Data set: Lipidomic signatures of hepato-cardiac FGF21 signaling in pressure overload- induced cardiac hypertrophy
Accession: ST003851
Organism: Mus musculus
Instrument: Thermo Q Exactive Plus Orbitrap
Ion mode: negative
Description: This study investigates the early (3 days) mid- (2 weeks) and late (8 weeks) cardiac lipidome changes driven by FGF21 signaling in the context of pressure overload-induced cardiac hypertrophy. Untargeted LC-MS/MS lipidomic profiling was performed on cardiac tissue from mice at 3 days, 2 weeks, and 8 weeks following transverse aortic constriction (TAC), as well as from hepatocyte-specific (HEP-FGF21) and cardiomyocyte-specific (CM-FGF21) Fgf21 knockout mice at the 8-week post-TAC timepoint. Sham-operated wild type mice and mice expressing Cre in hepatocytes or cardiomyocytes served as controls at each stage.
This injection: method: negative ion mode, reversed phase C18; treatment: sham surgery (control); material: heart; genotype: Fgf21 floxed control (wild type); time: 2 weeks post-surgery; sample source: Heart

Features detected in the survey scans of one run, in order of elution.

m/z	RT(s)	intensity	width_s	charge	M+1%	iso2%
185.0810	977	7.0e4	51	-	-	-
674.4857	978	9.4e4	27	-	-	-
158.8893	978	6.7e4	8	-	-	-
174.8599	978	1.3e5	23	-	-	-
1154.8750	978	7.5e4	7	-	-	-
701.4956	979	2.6e5	6	2	104	-
180.8585	979	1.9e5	25	-	-	-
177.8590	979	1.6e5	23	-	-	-
160.9727	979	1.3e5	73	-	-	-
312.1727	979	9.7e4	30	-	-	-
179.8591	979	7.6e4	27	-	-	-
976.8352	980	2.9e5	4	1	67	23
714.5011	980	1.1e5	12	2	94	-
1438.0181	980	8.9e4	9	1	88	-
182.8606	980	8.1e4	25	-	-	-
1426.9838	981	1.2e5	9	-	-	-
1002.8513	982	9.8e4	4	1	80	-
1128.8593	983	6.7e4	11	1	67	-
1482.0429	986	2.0e5	11	1	94	-
601.0305	987	6.7e4	106	-	-	-
176.8583	988	8.0e4	22	-	-	-
182.8556	990	7.4e4	39	-	-	-
990.8515	990	1.1e5	3	1	62	-
902.8200	990	1.0e5	4	1	63	-
244.9532	990	8.6e4	6	-	-	-
340.9409	991	2.4e5	10	1	20	-
217.9005	992	1.7e5	7	-	-	-
229.8042	992	6.6e4	6	-	-	-
166.8338	993	1.2e5	9	-	-	-
160.8915	993	8.7e4	19	-	-	-
739.5104	993	6.9e4	6	-	-	-
533.0426	993	6.5e4	123	-	-	-
164.8384	994	3.2e5	11	-	-	-
162.8413	994	2.8e5	12	-	-	-
293.1764	994	2.6e5	12	-	-	-
183.8969	994	2.1e5	10	-	-	-
275.1657	994	1.7e5	8	-	-	-
723.4796	994	1.5e5	8	2	93	-
169.8304	994	1.5e5	7	-	-	-
174.8262	994	1.4e5	17	-	-	-
196.9007	994	1.2e5	8	-	-	-
164.8880	994	1.1e5	12	-	-	-
166.8354	994	1.0e5	9	-	-	-
162.9126	994	9.0e4	13	-	-	-
740.5182	994	7.8e4	9	2	104	-
753.5264	994	7.6e4	7	2	109	-
227.0921	994	7.5e4	12	-	-	-
333.0187	994	7.2e4	55	-	-	-
257.1033	994	6.9e4	18	-	-	-
728.0135	994	6.7e4	5	-	-	-
259.1189	994	6.5e4	40	-	-	-
173.8680	995	2.6e5	6	-	-	-
175.8651	995	1.7e5	6	-	-	-
201.1124	995	1.6e5	10	-	-	-
173.0444	995	1.2e5	8	-	-	-
180.9722	995	1.2e5	5	-	-	-
245.1030	995	1.0e5	6	-	-	-
229.1078	995	9.1e4	8	-	-	-
273.1348	995	8.8e4	15	-	-	-
273.0170	995	8.4e4	13	-	-	-
215.1283	995	8.2e4	8	-	-	-
201.0760	995	7.9e4	10	-	-	-
391.0019	995	7.7e4	91	-	-	-
341.8580	996	2.0e5	11	-	-	-
173.0808	996	1.5e5	10	-	-	-
159.0651	996	1.3e5	10	-	-	-
243.1601	996	1.1e5	8	-	-	-
156.8971	996	9.6e4	10	-	-	-
405.2684	996	7.2e4	5	-	-	-
187.0603	996	7.0e4	10	-	-	-
242.1761	997	2.9e5	7	1	16	-
187.0966	997	2.5e5	8	-	-	-
342.8557	997	2.0e5	11	-	-	-
340.8601	997	1.5e5	8	-	-	-
215.0919	997	1.5e5	8	-	-	-
164.8367	997	1.3e5	10	-	-	-
373.0110	997	1.1e5	186	-	-	-
747.4801	997	1.0e5	7	2	98	-
156.8937	997	9.5e4	13	-	-	-
725.9971	997	9.4e4	8	2	62	-
332.8273	997	8.7e4	11	-	-	-
501.0365	997	7.8e4	19	-	-	-
739.0052	997	7.5e4	7	-	-	-
343.8534	997	6.9e4	13	-	-	-
275.1505	997	6.5e4	4	-	-	-
185.8940	997	6.5e4	13	-	-	-
194.8525	997	3.4e5	17	-	-	-
197.9623	997	2.2e5	8	-	-	-
203.9402	997	1.6e5	18	-	-	-
261.9143	997	1.5e5	11	-	-	-
259.9011	998	3.3e5	36	-	-	-
162.8873	998	8.4e4	9	-	-	-
223.9842	998	7.4e4	14	-	-	-
170.8864	998	6.9e4	36	-	-	-
192.9280	998	1.9e5	20	-	-	-
162.8923	998	1.2e5	19	-	-	-
251.8854	998	7.9e4	13	-	-	-
878.5929	998	7.0e4	54	-	-	-
437.0235	1000	7.7e4	64	-	-	-
465.0182	1000	6.7e4	102	-	-	-
236.8167	1000	1.7e5	11	-	-	-
235.8198	1000	1.2e5	7	-	-	-
405.0173	1000	9.4e4	150	-	-	-
579.0280	1000	6.5e4	129	-	-	-
224.8810	1001	1.2e5	7	-	-	-
157.8998	1001	1.1e5	37	-	-	-
1432.0261	1001	1.0e5	6	1	69	-
229.8042	1001	1.0e5	18	-	-	-
341.8849	1001	8.2e4	18	-	-	-
260.8992	1001	7.7e4	17	-	-	-
356.9150	1001	6.7e4	14	-	-	-
447.0279	1001	6.6e4	76	-	-	-
262.9952	1001	6.4e4	30	-	-	-
1004.8669	1002	1.5e5	3	1	69	-
185.9103	1002	1.3e5	11	-	-	-
423.0082	1002	6.9e4	176	-	-	-
222.8403	1003	9.5e4	14	-	-	-
1458.0401	1003	7.4e4	8	1	74	-
469.0297	1003	7.9e4	148	-	-	-
383.0157	1003	6.6e4	70	-	-	-
316.8630	1003	6.6e4	30	-	-	-
341.9406	1006	9.5e4	15	-	-	-
487.0205	1007	7.7e4	164	-	-	-
581.5268	1008	6.8e4	12	-	-	-
245.0038	1008	6.7e4	13	-	-	-
319.0026	1008	6.7e4	49	-	-	-
305.0234	1008	6.5e4	95	-	-	-
215.8454	1009	1.3e5	59	-	-	-
904.8358	1011	1.6e5	4	1	53	-
930.8515	1012	9.3e4	4	1	78	-
256.9064	1013	1.6e5	11	-	-	-
224.8810	1013	1.1e5	9	-	-	-
467.0143	1013	6.5e4	87	-	-	-
202.9389	1014	3.0e5	15	-	-	-
201.9400	1014	2.9e5	10	-	-	-
172.8308	1014	2.9e5	9	-	-	-
198.9410	1014	2.6e5	11	-	-	-
202.8564	1014	2.3e5	35	-	-	-
226.9088	1014	1.6e5	11	-	-	-
341.8581	1014	1.5e5	9	-	-	-
723.4794	1014	1.3e5	5	-	-	-
314.7665	1014	1.2e5	9	-	-	-
164.8367	1014	1.2e5	7	-	-	-
164.8880	1014	1.1e5	8	-	-	-
724.4865	1014	1.1e5	6	2	105	-
322.7982	1014	9.8e4	9	-	-	-
194.9879	1014	7.9e4	171	-	-	-
161.8884	1014	7.7e4	8	-	-	-
162.9977	1014	6.9e4	117	-	-	-
158.8897	1014	6.8e4	10	-	-	-
242.1761	1015	2.3e5	7	-	-	-
183.8969	1015	2.1e5	7	-	-	-
342.8558	1015	1.5e5	8	-	-	-
198.8963	1015	1.1e5	9	-	-	-
243.1601	1015	1.0e5	8	-	-	-
387.0268	1015	9.4e4	49	-	-	-
251.8854	1015	9.0e4	7	-	-	-
747.9820	1015	8.8e4	4	-	-	-
186.9979	1015	8.2e4	153	-	-	-
182.9183	1015	8.1e4	9	-	-	-
343.8535	1015	7.2e4	9	-	-	-
197.9623	1016	3.2e5	7	-	-	-
173.8680	1016	2.5e5	6	-	-	-
187.0967	1016	2.1e5	8	-	-	-
206.9417	1016	1.6e5	41	-	-	-
200.9392	1016	1.6e5	12	-	-	-
180.9721	1016	1.1e5	6	-	-	-
340.8601	1016	1.1e5	7	-	-	-
173.0444	1016	1.1e5	6	-	-	-
323.0140	1016	1.1e5	34	-	-	-
241.8564	1016	9.8e4	8	-	-	-
331.8295	1016	9.5e4	7	-	-	-
337.0299	1016	9.3e4	44	-	-	-
210.9159	1016	9.1e4	16	-	-	-
159.8927	1016	8.6e4	10	-	-	-
239.0924	1016	6.9e4	92	-	-	-
201.0760	1016	6.9e4	12	-	-	-
185.8940	1016	6.9e4	8	-	-	-
179.8394	1016	6.4e4	15	-	-	-
174.9550	1016	2.0e5	9	-	-	-
312.7695	1016	1.6e5	8	-	-	-
175.8651	1016	1.4e5	6	-	-	-
275.1657	1016	1.4e5	6	-	-	-
176.8250	1016	1.2e5	9	-	-	-
169.8303	1016	1.1e5	7	-	-	-
206.9720	1016	1.1e5	75	-	-	-
245.1029	1016	9.8e4	7	-	-	-
166.8338	1016	9.4e4	9	-	-	-
244.9169	1016	8.0e4	31	-	-	-
194.9234	1016	8.0e4	11	-	-	-
248.9604	1016	7.1e4	5	-	-	-
276.9918	1016	7.0e4	167	-	-	-
529.0308	1016	6.8e4	91	-	-	-
162.8413	1017	3.3e5	8	-	-	-
220.8725	1017	3.0e5	10	-	-	-
164.8383	1017	2.8e5	8	-	-	-
174.8279	1017	2.7e5	9	-	-	-
193.8529	1017	2.1e5	9	-	-	-
174.8262	1017	1.7e5	7	-	-	-
199.8484	1017	1.5e5	16	-	-	-
261.9144	1017	1.5e5	7	-	-	-
213.9104	1017	1.4e5	11	-	-	-
723.9817	1017	1.2e5	6	-	-	-
166.8354	1017	9.2e4	8	-	-	-
243.8535	1017	8.9e4	9	-	-	-
276.9235	1017	8.0e4	30	-	-	-
397.8895	1017	7.1e4	7	-	-	-
329.9023	1017	6.8e4	12	-	-	-
191.8559	1017	2.5e5	9	-	-	-
451.0394	1017	6.5e4	60	-	-	-
198.9035	1018	3.2e5	47	-	-	-
199.8503	1018	2.7e5	63	-	-	-
314.8661	1018	1.9e5	26	-	-	-
185.9103	1018	1.2e5	5	-	-	-
246.8950	1019	1.4e5	14	-	-	-
244.9531	1019	1.3e5	12	-	-	-
253.7939	1019	1.3e5	24	-	-	-
213.8650	1019	8.3e4	20	-	-	-
294.8969	1019	7.6e4	30	-	-	-
231.8013	1019	6.8e4	32	-	-	-
221.8292	1019	1.3e5	66	-	-	-
201.8472	1019	9.6e4	16	-	-	-
279.8721	1020	8.3e4	70	-	-	-
222.8404	1020	8.1e4	12	-	-	-
455.0143	1020	6.6e4	167	-	-	-
277.8749	1022	2.2e5	68	-	-	-
355.0205	1022	1.1e5	108	-	-	-
401.8814	1024	1.6e5	18	-	-	-
341.0044	1024	1.0e5	74	-	-	-
339.0090	1025	6.6e4	130	-	-	-
220.8324	1026	9.0e4	75	-	-	-
932.8672	1030	1.5e5	3	1	59	-
332.9987	1030	6.8e4	97	-	-	-
249.8920	1033	9.5e4	46	-	-	-
287.8468	1033	7.3e4	11	-	-	-
220.8725	1033	3.1e5	8	-	-	-
172.8308	1033	2.2e5	7	-	-	-
200.8920	1033	1.3e5	7	-	-	-
294.9506	1033	1.0e5	7	-	-	-
268.8758	1033	9.6e4	8	-	-	-
183.8970	1033	9.2e4	5	-	-	-
164.8880	1033	9.1e4	6	-	-	-
261.9143	1033	8.7e4	6	-	-	-
198.8963	1033	8.6e4	5	-	-	-
173.8680	1033	6.9e4	7	-	-	-
162.8413	1034	2.4e5	6	-	-	-
193.8529	1034	1.9e5	7	-	-	-
197.9623	1034	1.8e5	5	-	-	-
236.8167	1034	1.3e5	7	-	-	-
177.8589	1034	9.5e4	8	-	-	-
351.0092	1034	8.7e4	10	-	-	-
275.1657	1034	8.4e4	4	-	-	-
164.8383	1035	2.2e5	6	-	-	-
191.8559	1035	2.0e5	7	-	-	-
209.8221	1035	9.9e4	42	-	-	-
166.8338	1035	8.4e4	6	-	-	-
241.8564	1035	7.8e4	6	-	-	-
519.0268	1035	6.6e4	181	-	-	-
166.8354	1035	6.5e4	6	-	-	-
174.8279	1036	1.8e5	8	-	-	-
178.8578	1036	9.6e4	9	-	-	-
181.8365	1036	7.7e4	7	-	-	-
156.8970	1036	7.5e4	6	-	-	-
229.0090	1037	7.3e4	96	-	-	-
218.9881	1040	1.3e5	76	-	-	-
180.9884	1040	9.9e4	133	-	-	-
204.9887	1041	6.5e4	110	-	-	-
219.8748	1042	2.8e5	8	-	-	-
443.8239	1044	8.1e4	64	-	-	-
353.0048	1044	6.5e4	107	-	-	-
218.9881	1045	1.1e5	6	-	-	-
291.0076	1045	1.0e5	146	-	-	-
265.0108	1046	6.9e4	105	-	-	-
192.9886	1048	7.7e4	176	-	-	-
255.7910	1050	9.3e4	9	-	-	-
234.8197	1051	2.8e5	6	-	-	-
218.9880	1051	1.1e5	7	-	-	-
236.8167	1051	8.8e4	6	-	-	-
200.8920	1051	8.6e4	6	-	-	-
177.8590	1051	8.4e4	8	-	-	-
358.9955	1051	7.2e4	153	-	-	-
340.9409	1052	3.3e5	7	-	-	-
217.9005	1052	1.6e5	6	-	-	-
193.8528	1052	1.2e5	7	-	-	-
164.8384	1053	1.1e5	9	-	-	-
308.9983	1053	8.5e4	35	-	-	-
226.9945	1054	1.0e5	146	-	-	-
218.9881	1065	1.3e5	19	-	-	-
164.8383	1067	7.7e4	9	-	-	-
417.0173	1069	6.5e4	118	-	-	-
164.8382	1071	6.5e4	7	-	-	-
218.9881	1076	1.1e5	4	-	-	-
261.7754	1078	1.3e5	76	-	-	-
225.7981	1078	6.4e4	63	-	-	-
323.8119	1078	7.1e4	37	-	-	-
222.8840	1080	3.3e5	3	-	-	-
218.9880	1081	1.2e5	2	-	-	-
160.8409	1082	7.2e4	69	-	-	-
1190.0644	1089	3.4e5	4	1	92	43
319.8176	1091	1.8e5	78	-	-	-
263.7725	1092	1.2e5	79	-	-	-
164.8384	1092	8.5e4	10	-	-	-
321.8147	1092	2.0e5	77	-	-	-
218.9881	1094	1.2e5	26	-	-	-
162.8380	1094	6.4e4	57	-	-	-
1304.1326	1104	9.0e4	3	1	76	-
1295.1071	1104	7.5e4	3	-	-	-
220.8869	1104	3.1e5	6	-	-	-
172.8292	1105	2.9e5	4	-	-	-
167.8333	1105	2.5e5	4	-	-	-
201.8013	1105	2.3e5	75	-	-	-
174.8280	1105	1.2e5	6	-	-	-
172.8309	1105	1.2e5	6	-	-	-
234.8197	1105	1.1e5	4	-	-	-
174.8262	1105	7.1e4	4	-	-	-
191.8576	1106	2.1e5	4	-	-	-
162.8413	1106	1.7e5	6	-	-	-
218.8753	1106	1.5e5	4	-	-	-
164.8384	1106	1.4e5	4	-	-	-
193.8148	1106	1.2e5	69	-	-	-
220.8725	1106	1.0e5	4	-	-	-
217.9005	1106	9.4e4	4	-	-	-
193.8529	1106	9.4e4	5	-	-	-
609.5585	1106	9.3e4	47	1	43	-
179.8395	1106	6.8e4	33	-	-	-
166.8339	1106	6.7e4	6	-	-	-
155.8645	1106	2.5e5	37	-	-	-
181.8365	1106	6.9e4	12	-	-	-
222.8840	1107	2.0e5	9	-	-	-
379.2695	1107	8.6e4	91	-	-	-
459.3277	1113	8.6e4	72	-	-	-
164.8383	1116	1.0e5	8	-	-	-
581.5274	1117	1.2e5	59	-	-	-
505.3333	1118	8.2e4	69	-	-	-
326.1885	1121	1.1e5	79	-	-	-
265.1483	1121	8.3e4	49	-	-	-
207.1384	1123	1.4e5	103	1	14	-
164.8384	1127	7.3e4	9	-	-	-
220.8869	1129	3.1e5	14	-	-	-
222.8840	1129	2.1e5	15	-	-	-
312.1728	1130	9.1e4	46	-	-	-
422.3287	1138	1.7e5	4	-	-	-
450.3598	1138	7.5e4	4	-	-	-
187.9410	1139	1.8e5	9	-	-	-
173.0445	1139	7.9e4	19	-	-	-
197.8514	1139	2.6e5	2	-	-	-
174.8280	1139	2.3e5	2	-	-	-
195.8544	1139	2.2e5	2	-	-	-
172.8309	1139	1.6e5	3	-	-	-
174.8263	1139	1.0e5	2	-	-	-
206.9721	1140	2.1e5	4	-	-	-
221.0243	1140	1.0e5	3	-	-	-
724.8742	1141	8.7e4	3	-	-	-
328.9046	1141	7.4e4	8	-	-	-
152.9958	1141	6.7e4	8	-	-	-
212.9974	1141	6.4e4	8	-	-	-
316.9485	1142	2.4e5	4	-	-	-
588.8987	1142	2.1e5	3	-	-	-
384.9365	1142	1.9e5	4	-	-	-
520.9110	1142	1.9e5	4	-	-	-
452.9236	1142	1.7e5	4	-	-	-
656.8864	1142	1.2e5	3	-	-	-
180.9723	1142	1.2e5	7	-	-	-
174.9550	1143	2.3e5	15	-	-	-
396.8919	1143	1.2e5	7	-	-	-
329.9025	1143	1.2e5	9	-	-	-
261.9143	1143	1.0e5	16	-	-	-
226.9626	1143	7.3e4	10	-	-	-
465.8767	1143	7.3e4	7	-	-	-
601.8522	1143	7.2e4	5	-	-	-
326.8883	1145	8.9e4	3	-	-	-
249.9782	1145	1.2e5	15	-	-	-
235.9258	1145	8.3e4	19	-	-	-
356.9150	1146	1.1e5	14	1	19	-
222.8403	1147	1.9e5	4	-	-	-
301.9559	1147	1.0e5	16	1	22	-
511.8666	1147	6.6e4	10	-	-	-
326.8888	1148	3.4e5	14	1	22	-
229.8612	1148	2.7e5	19	-	-	-
243.9135	1148	1.0e5	15	-	-	-
192.9280	1148	1.9e5	10	-	-	-
157.8997	1148	1.3e5	13	-	-	-
341.9405	1149	8.7e4	13	-	-	-
312.8315	1149	7.7e4	5	-	-	-
213.8508	1149	7.1e4	14	-	-	-
401.8812	1150	2.3e5	17	1	32	11
222.8402	1150	1.8e5	3	-	-	-
201.8486	1150	1.2e5	21	-	-	-
478.8304	1150	1.2e5	20	-	-	-
183.8551	1150	9.8e4	5	-	-	-
197.8558	1151	2.0e5	6	-	-	-
417.8763	1151	1.8e5	24	1	38	-
242.9056	1151	1.4e5	26	-	-	-
199.8637	1151	1.0e5	29	-	-	-
283.7817	1151	8.0e4	15	-	-	-
216.8455	1151	1.5e5	24	-	-	-
220.8868	1152	1.8e5	2	-	-	-
222.8838	1152	1.1e5	6	-	-	-
174.9550	1154	2.0e5	2	-	-	-
174.9549	1158	2.1e5	5	-	-	-
